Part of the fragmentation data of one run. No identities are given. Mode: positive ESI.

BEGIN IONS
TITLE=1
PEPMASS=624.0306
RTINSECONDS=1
477.987 5
540.005 12
558.014 4
622.028 100
END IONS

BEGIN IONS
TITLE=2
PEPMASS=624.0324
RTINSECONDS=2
477.989 5
540.004 12
558.014 4
622.028 100
END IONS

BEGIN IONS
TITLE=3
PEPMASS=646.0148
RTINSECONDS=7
239.976 7
244.969 7
251.188 8
305.032 10
323.163 6
329.184 6
334.924 11
336.909 8
344.092 7
369.042 5
369.918 8
381.012 7
382.926 9
386.823 6
396.429 10
424.783 8
430.070 6
448.009 8
459.839 7
483.148 7
492.268 5
492.967 5
496.604 6
498.860 6
516.908 5
519.204 6
522.943 7
530.837 7
541.019 5
581.990 9
590.809 6
619.774 6
622.006 5
644.009 100
644.112 6
646.008 6
END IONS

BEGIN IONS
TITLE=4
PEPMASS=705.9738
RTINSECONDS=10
168.970 11
175.057 10
270.968 11
289.926 9
299.127 10
312.927 9
336.949 11
350.892 14
360.361 8
362.423 10
383.854 10
383.900 13
404.922 14
408.924 12
425.678 10
458.355 13
492.833 10
513.317 9
539.985 9
557.070 10
563.019 9
576.959 10
583.010 9
583.753 12
602.006 10
602.042 41
605.945 9
615.807 11
622.026 41
640.013 9
644.013 100
644.082 13
645.005 20
685.879 10
685.968 14
705.973 70
END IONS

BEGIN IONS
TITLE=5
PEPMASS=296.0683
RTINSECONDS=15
104.108 100
105.112 4
152.032 5
169.986 5
236.993 32
296.066 12
END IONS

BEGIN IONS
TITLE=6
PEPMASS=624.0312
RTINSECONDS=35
477.990 5
540.004 12
622.028 100
END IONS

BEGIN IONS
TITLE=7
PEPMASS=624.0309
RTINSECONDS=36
477.988 6
540.005 10
558.018 5
622.029 100
END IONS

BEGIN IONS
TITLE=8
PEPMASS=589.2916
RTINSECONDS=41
102.054 11
112.087 13
126.025 18
136.063 16
148.059 14
171.116 13
187.109 14
191.042 14
198.085 15
199.105 12
200.131 16
201.119 15
211.133 11
221.018 18
241.125 20
243.130 11
246.147 13
247.125 12
280.088 13
281.089 14
308.085 16
348.067 11
361.191 14
365.102 16
369.181 18
441.171 13
458.198 16
459.185 30
460.206 11
460.250 18
476.208 39
477.213 20
543.249 11
572.260 27
573.275 13
589.290 100
END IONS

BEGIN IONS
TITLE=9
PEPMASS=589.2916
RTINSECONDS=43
97.027 13
112.085 20
115.080 14
126.022 12
130.065 13
136.064 25
137.044 18
141.105 13
142.109 15
179.044 17
212.094 17
226.115 17
227.103 16
241.134 33
246.111 13
247.122 19
258.110 15
286.155 14
305.996 13
324.123 13
365.105 37
366.099 17
368.217 14
395.091 14
412.171 13
414.988 12
441.173 20
452.165 13
459.181 29
466.144 13
476.203 57
507.723 12
547.269 13
556.245 14
572.273 14
589.291 100
END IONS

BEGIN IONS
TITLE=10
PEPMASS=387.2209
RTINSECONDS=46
105.117 13
112.049 17
115.093 13
124.042 13
130.067 13
136.019 13
136.063 20
141.067 13
141.100 52
148.080 14
149.978 17
161.012 13
169.061 20
169.094 100
170.102 23
171.132 13
177.080 14
184.076 14
185.129 14
195.085 15
196.952 14
197.127 20
198.087 13
199.111 14
211.115 33
216.137 14
219.134 27
239.104 13
243.130 59
244.138 24
258.108 34
259.113 24
289.154 16
300.123 14
312.062 15
353.204 15
END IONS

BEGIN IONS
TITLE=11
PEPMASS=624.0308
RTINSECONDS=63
477.989 5
540.004 13
558.014 5
622.028 100
END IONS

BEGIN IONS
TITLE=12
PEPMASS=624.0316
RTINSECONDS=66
477.988 5
540.006 11
558.014 5
622.028 100
END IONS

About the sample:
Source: Mus musculus
Mass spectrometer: maXis
Preparation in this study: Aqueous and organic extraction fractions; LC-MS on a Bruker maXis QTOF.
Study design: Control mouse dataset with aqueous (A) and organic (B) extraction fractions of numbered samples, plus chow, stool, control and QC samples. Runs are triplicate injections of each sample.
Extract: aqueous
Dataset: Mouse dataset
Repository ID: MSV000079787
